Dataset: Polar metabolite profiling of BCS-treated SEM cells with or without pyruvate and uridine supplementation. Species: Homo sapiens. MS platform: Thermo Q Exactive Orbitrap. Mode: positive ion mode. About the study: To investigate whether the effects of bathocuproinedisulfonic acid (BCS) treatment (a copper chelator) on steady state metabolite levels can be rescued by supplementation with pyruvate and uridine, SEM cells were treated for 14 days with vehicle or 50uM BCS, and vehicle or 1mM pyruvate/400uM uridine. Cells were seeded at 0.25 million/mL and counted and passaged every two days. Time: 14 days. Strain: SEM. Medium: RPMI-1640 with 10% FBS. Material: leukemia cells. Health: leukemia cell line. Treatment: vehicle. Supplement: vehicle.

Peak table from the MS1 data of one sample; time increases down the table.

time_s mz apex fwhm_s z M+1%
107 690.273 2.9e5 6 - -
107 83.616 2.7e5 6 - -
107 611.177 2.5e5 9 - -
107 721.499 2.2e5 9 - -
107 313.272 1.7e5 7 - -
109 864.635 6.0e5 12 - -
109 758.211 5.4e5 16 1 77
109 804.545 4.9e5 13 1 68
109 738.537 4.9e5 15 - -
109 818.597 4.4e5 13 1 59
109 722.504 4.3e5 6 - -
109 92.732 3.9e5 6 - -
109 820.576 3.7e5 10 - -
109 728.551 3.3e5 6 - -
109 92.508 2.9e5 9 - -
109 85.505 2.8e5 7 - -
109 878.561 2.3e5 9 - -
109 843.653 2.2e5 6 - -
110 89.953 5.9e5 9 - -
110 824.644 5.8e5 12 1 74
110 716.516 5.4e5 15 - -
110 87.175 5.2e5 12 - -
110 87.062 4.0e5 7 - -
110 90.289 3.6e5 12 - -
110 84.731 3.6e5 6 - -
110 778.529 3.4e5 9 - -
110 89.840 3.1e5 15 - -
110 764.550 2.8e5 6 - -
110 88.512 2.8e5 12 - -
110 150.026 2.0e5 9 - -
110 85.397 1.8e5 10 - -
110 85.169 1.7e5 7 - -
110 90.401 1.7e5 7 - -
112 425.008 5.9e5 7 - -
112 690.534 5.5e5 12 1 71
112 742.568 4.6e5 15 1 48
112 449.346 4.0e5 9 - -
112 354.334 3.9e5 12 - -
112 82.951 3.6e5 10 - -
112 438.969 3.4e5 6 - -
112 728.515 3.3e5 9 - -
112 444.377 2.9e5 9 - -
112 88.288 2.2e5 9 - -
112 82.727 2.2e5 7 - -
112 98.984 2.1e5 15 - -
112 87.846 2.1e5 15 - -
112 85.841 2.1e5 7 - -
112 86.065 2.1e5 10 - -
112 93.067 1.9e5 7 - -
113 678.498 5.6e5 12 1 51
113 462.964 4.7e5 7 - -
113 78.173 4.7e5 12 - -
113 338.340 4.3e5 13 - -
113 78.503 4.0e5 7 - -
113 305.246 3.3e5 10 - -
113 81.617 3.2e5 13 - -
113 890.651 2.8e5 15 - -
113 78.502 2.3e5 6 - -
113 83.062 2.2e5 7 - -
113 81.616 1.8e5 10 - -
113 83.728 1.4e5 9 - -
115 275.111 4.8e5 9 - -
115 460.201 4.2e5 18 - -
115 303.230 4.1e5 12 - -
115 331.001 3.9e5 10 - -
115 84.731 3.0e5 7 - -
115 823.596 3.0e5 16 - -
115 313.320 2.9e5 6 - -
115 731.568 2.7e5 16 - -
115 84.283 2.7e5 9 - -
115 79.840 1.9e5 6 - -
116 306.124 5.3e5 7 - -
116 397.176 5.0e5 10 - -
116 842.649 4.8e5 19 - -
116 387.191 4.6e5 9 - -
116 841.637 4.4e5 18 - -
116 368.262 4.1e5 9 - -
116 294.226 4.1e5 9 - -
116 823.633 4.0e5 16 - -
116 648.624 4.0e5 22 - -
116 650.434 3.9e5 9 - -
116 291.252 3.7e5 7 - -
116 308.278 3.5e5 10 - -
116 343.186 3.5e5 7 - -
116 267.194 3.3e5 12 - -
116 277.236 3.2e5 10 - -
116 221.116 2.9e5 10 - -
116 870.682 2.7e5 22 - -
116 295.189 2.6e5 9 - -
116 785.642 2.5e5 18 - -
116 253.179 2.4e5 10 - -
116 549.977 2.3e5 7 - -
118 717.583 5.6e5 12 - -
118 162.075 5.0e5 6 - -
118 106.013 4.9e5 7 - -
118 78.285 4.5e5 10 - -
118 811.660 4.3e5 13 - -
118 354.246 4.2e5 9 - -
118 265.179 3.9e5 10 - -
118 310.221 3.3e5 9 - -
118 424.024 3.0e5 7 - -
118 281.173 2.9e5 12 - -
118 237.111 2.8e5 7 - -
118 439.350 2.7e5 10 - -
118 255.122 2.6e5 7 - -
119 501.113 5.1e5 10 - -
119 101.059 5.0e5 12 - -
119 278.093 4.9e5 7 - -
119 279.179 4.3e5 7 - -
119 319.224 4.2e5 12 - -
119 260.163 4.1e5 9 - -
119 249.184 3.7e5 13 - -
119 290.170 3.5e5 6 - -
119 269.210 3.3e5 13 - -
119 256.226 3.0e5 13 - -
119 296.205 3.0e5 6 - -
119 242.211 2.4e5 10 - -
120 191.164 5.7e5 7 - -
120 370.277 3.8e5 7 - -
120 359.146 3.1e5 12 - -
120 316.209 3.0e5 6 - -
120 256.153 2.7e5 12 - -
120 202.143 2.7e5 7 - -
120 115.075 2.7e5 27 - -
120 251.199 2.4e5 12 - -
120 137.096 1.9e5 18 - -
120 776.546 1.7e5 18 - -
122 482.321 5.9e5 10 - -
122 787.658 5.6e5 22 - -
122 165.054 5.4e5 7 - -
122 175.147 5.1e5 7 - -
122 330.335 4.9e5 10 - -
122 117.091 4.9e5 12 - -
122 487.097 4.8e5 12 - -
122 326.252 4.6e5 7 - -
122 235.153 4.6e5 9 - -
122 255.158 4.1e5 9 - -
122 167.106 4.0e5 7 - -
122 225.148 3.8e5 12 - -
122 185.117 3.6e5 7 - -
122 221.138 3.5e5 9 - -
122 269.137 3.5e5 6 - -
122 972.724 3.4e5 19 1 69
122 171.101 2.5e5 12 - -
122 272.185 2.5e5 12 - -
122 269.174 2.4e5 15 - -
122 286.248 2.3e5 7 - -
122 194.117 2.2e5 9 - -
122 197.153 2.2e5 13 - -
122 502.291 1.9e5 7 - -
122 219.173 1.7e5 6 - -
122 141.091 1.7e5 24 - -
122 139.111 1.6e5 24 - -
122 251.163 1.5e5 6 - -
122 193.122 1.5e5 15 - -
122 95.085 1.4e5 18 - -
123 207.158 4.7e5 7 - -
123 91.054 3.7e5 6 - -
123 234.133 3.5e5 7 - -
123 173.080 3.4e5 10 - -
123 225.195 3.2e5 10 - -
123 366.152 3.2e5 6 - -
123 508.373 2.9e5 9 - -
123 397.303 2.6e5 9 - -
123 249.169 2.5e5 7 - -
123 235.168 2.2e5 9 - -
123 312.113 2.2e5 10 - -
123 517.328 2.2e5 7 - -
123 136.021 2.1e5 143 - -
123 285.216 2.1e5 7 - -
123 237.147 1.9e5 13 - -
123 321.017 1.9e5 9 - -
123 480.342 1.9e5 9 - -
123 207.137 1.4e5 9 - -
125 123.080 4.9e5 19 - -
125 241.169 4.2e5 10 - -
125 153.090 4.1e5 12 - -
125 393.157 4.0e5 7 - -
125 200.164 3.8e5 13 - -
125 114.037 3.4e5 7 - -
125 233.077 3.4e5 6 - -
125 312.236 3.0e5 9 - -
125 510.389 2.8e5 9 - -
125 315.226 2.5e5 12 - -
125 464.280 2.5e5 10 - -
125 169.085 2.4e5 10 - -
125 356.262 2.1e5 7 - -
125 243.158 2.0e5 9 - -
125 113.059 2.0e5 6 - -
125 300.226 1.8e5 6 - -
125 179.142 1.7e5 6 - -
126 352.130 5.0e5 6 - -
126 252.059 3.4e5 7 - -
126 288.215 2.8e5 7 - -
126 373.059 2.7e5 6 - -
126 139.075 2.4e5 12 - -
126 285.093 2.1e5 22 - -
126 286.200 1.9e5 12 - -
126 228.122 1.7e5 10 - -
126 229.143 1.6e5 12 - -
126 271.201 1.3e5 6 - -
126 336.200 1.2e5 6 - -
128 281.194 5.3e5 7 - -
128 258.205 4.6e5 13 - -
128 191.127 3.6e5 12 - -
128 564.354 3.5e5 7 - -
128 274.200 2.8e5 9 - -
128 117.054 2.5e5 6 - -
128 482.358 2.3e5 9 - -
128 220.132 2.2e5 6 - -
128 211.132 2.1e5 19 - -
128 608.385 2.1e5 12 - -
128 177.127 2.0e5 18 - -
128 494.322 1.7e5 6 - -
128 169.122 1.7e5 16 - -
128 310.109 1.5e5 16 - -
128 297.215 1.4e5 7 - -
128 165.090 1.3e5 15 - -
129 520.330 5.7e5 9 - -
129 186.148 2.6e5 9 - -
129 230.117 2.6e5 7 - -
129 380.034 2.0e5 7 - -
129 199.169 1.9e5 12 - -
129 227.127 1.7e5 9 - -
129 214.143 1.7e5 6 - -
129 371.324 1.7e5 7 - -
129 168.138 1.4e5 21 - -
129 329.242 1.3e5 6 - -
129 341.996 1.3e5 6 - -
131 183.101 4.1e5 9 - -
131 413.019 2.4e5 7 - -
131 491.038 2.0e5 6 - -
131 299.195 1.8e5 6 - -
131 230.247 1.6e5 7 - -
131 725.551 1.3e5 10 - -
131 207.123 1.2e5 19 - -
132 269.098 5.6e5 111 - -
132 274.273 4.6e5 12 - -
132 294.153 4.4e5 7 - -
132 124.112 4.0e5 7 - -
132 138.127 4.0e5 6 - -
132 348.062 3.6e5 16 - -
132 227.177 3.6e5 7 - -
132 173.132 3.5e5 9 - -
132 191.142 2.6e5 13 - -
132 155.106 2.6e5 34 - -
132 253.104 2.6e5 103 - -
132 395.992 2.5e5 7 - -
132 202.179 2.5e5 13 - -
132 346.154 2.4e5 9 - -
132 300.288 2.4e5 10 - -
132 345.283 2.3e5 6 - -
132 347.252 1.7e5 6 - -
132 245.188 1.6e5 6 - -
132 120.080 1.4e5 6 - -
132 90.091 1.3e5 99 - -
132 150.091 1.2e5 7 - -
134 432.308 4.1e5 7 - -
134 450.319 3.7e5 7 - -
134 247.087 3.5e5 9 - -
134 277.127 3.4e5 7 - -
134 179.091 2.9e5 6 - -
134 209.138 2.4e5 12 - -
134 414.297 2.3e5 7 - -
134 136.112 2.2e5 18 - -
134 190.158 2.1e5 6 - -
134 215.127 1.1e5 13 - -
134 812.689 1.1e5 9 - -
135 223.153 4.3e5 7 - -
135 273.216 2.9e5 6 - -
135 164.073 2.7e5 6 - -
135 267.180 2.1e5 7 - -
135 166.122 1.3e5 9 - -
135 184.111 1.2e5 16 - -
137 156.138 2.7e5 16 - -
137 253.164 1.6e5 6 - -
137 144.138 1.6e5 103 - -
137 128.070 1.4e5 19 - -
137 702.533 1.2e5 21 - -
137 193.133 1.1e5 16 - -
137 178.158 1.0e5 63 - -
137 73.064 9.6e4 9 - -
138 357.236 5.6e5 7 - -
138 451.060 5.5e5 6 - -
138 251.174 4.2e5 9 - -
138 288.227 3.0e5 4 - -
138 165.112 2.6e5 6 - -
138 149.132 2.5e5 6 - -
138 167.142 2.3e5 6 - -
138 219.112 2.3e5 7 - -
138 202.086 2.0e5 7 - -
138 200.128 2.0e5 18 - -
138 213.148 1.7e5 13 - -
138 340.209 1.5e5 16 - -
138 156.101 1.2e5 27 - -
138 313.174 1.0e5 88 - -
138 151.075 9.5e4 13 - -
138 159.112 9.0e4 10 - -
138 213.159 8.8e4 159 - -
140 243.098 5.7e5 6 - -
140 179.127 5.5e5 6 - -
140 233.123 5.3e5 7 - -
140 313.966 5.2e5 6 - -
140 260.185 4.9e5 9 - -
140 485.081 3.6e5 6 - -
140 219.056 3.5e5 6 - -
140 265.163 3.0e5 6 - -
140 186.112 2.7e5 9 - -
140 130.086 2.5e5 9 - -
140 227.211 2.3e5 13 - -
140 152.106 2.3e5 10 - -
140 246.169 2.2e5 6 - -
140 223.132 2.1e5 19 - -
140 298.163 1.7e5 10 - -
140 185.128 1.7e5 100 - -
140 241.058 1.6e5 16 - -
140 136.075 1.6e5 12 - -
140 153.102 1.5e5 9 - -
140 260.148 1.3e5 10 - -
140 140.107 1.2e5 13 - -
140 168.101 1.1e5 12 - -
140 154.122 1.0e5 27 - -
140 126.091 9.5e4 10 - -
140 147.091 9.1e4 60 - -
140 274.164 8.8e4 12 - -
140 182.117 8.7e4 10 - -
140 119.089 8.2e4 94 - -
141 367.003 5.7e5 4 - -
141 170.153 5.6e5 6 - -
141 262.150 5.1e5 4 - -
141 174.148 4.9e5 7 - -
141 325.101 4.9e5 6 - -
141 341.168 4.2e5 6 - -
141 251.148 3.4e5 6 - -
141 167.106 3.0e5 9 - -
141 156.080 2.6e5 9 - -
141 568.988 2.4e5 6 - -
141 404.073 2.4e5 4 - -
141 437.045 1.9e5 4 - -
141 226.143 1.9e5 4 - -
141 185.117 1.8e5 6 - -
141 244.154 1.7e5 15 - -
141 137.059 1.6e5 7 - -
141 153.127 1.6e5 13 - -
141 160.133 1.6e5 16 - -
141 132.101 1.6e5 96 - -
141 166.086 1.3e5 12 - -
141 128.107 1.3e5 24 - -
141 224.164 1.2e5 24 - -
141 142.086 1.1e5 66 - -
141 163.122 1.1e5 6 - -
141 227.127 1.1e5 9 - -
143 177.112 4.3e5 14 - -
143 184.133 2.9e5 15 - -
143 283.029 1.3e5 18 - -
143 356.252 1.1e5 8 - -
143 229.154 9.7e4 17 - -
144 152.047 3.2e5 144 - -
144 183.112 2.2e5 12 - -
144 211.045 6.7e4 15 - -
146 250.987 3.8e5 87 - -
146 129.102 1.5e5 102 - -
146 130.122 8.4e4 27 - -
146 225.123 4.7e4 9 - -
147 137.071 1.5e5 18 - -
147 174.112 1.2e5 30 - -
147 154.044 1.0e5 97 - -
147 213.086 9.0e4 12 - -
147 290.093 8.0e4 17 - -
147 650.639 7.7e4 11 - -
147 438.376 6.2e4 142 - -
149 139.123 2.0e5 17 - -
149 231.169 1.4e5 15 - -
150 139.086 2.1e5 15 - -
150 190.097 7.9e4 11 - -
150 314.179 7.8e4 48 - -
150 123.116 4.0e4 18 - -
152 199.096 1.1e5 32 - -
153 121.076 3.4e5 12 - -
153 124.075 2.3e5 14 - -
153 256.092 8.0e4 12 - -
153 175.148 7.0e4 76 - -
153 155.070 6.1e4 90 - -
153 123.091 5.7e4 50 - -
153 531.406 5.7e4 63 - -
153 448.230 5.6e4 84 - -
153 276.143 5.2e4 8 - -
153 537.165 3.8e4 6 - -
155 181.025 3.6e5 12 - -
155 214.107 1.5e5 17 - -
155 227.175 1.1e5 18 - -
155 198.052 1.0e5 12 - -
155 169.133 1.0e5 21 - -
155 222.052 9.7e4 9 - -
155 250.050 7.4e4 47 - -
155 187.144 6.6e4 15 - -
155 360.360 6.3e4 26 - -
155 141.065 5.9e4 11 - -
155 267.194 5.5e4 47 - -
155 199.071 5.4e4 9 - -
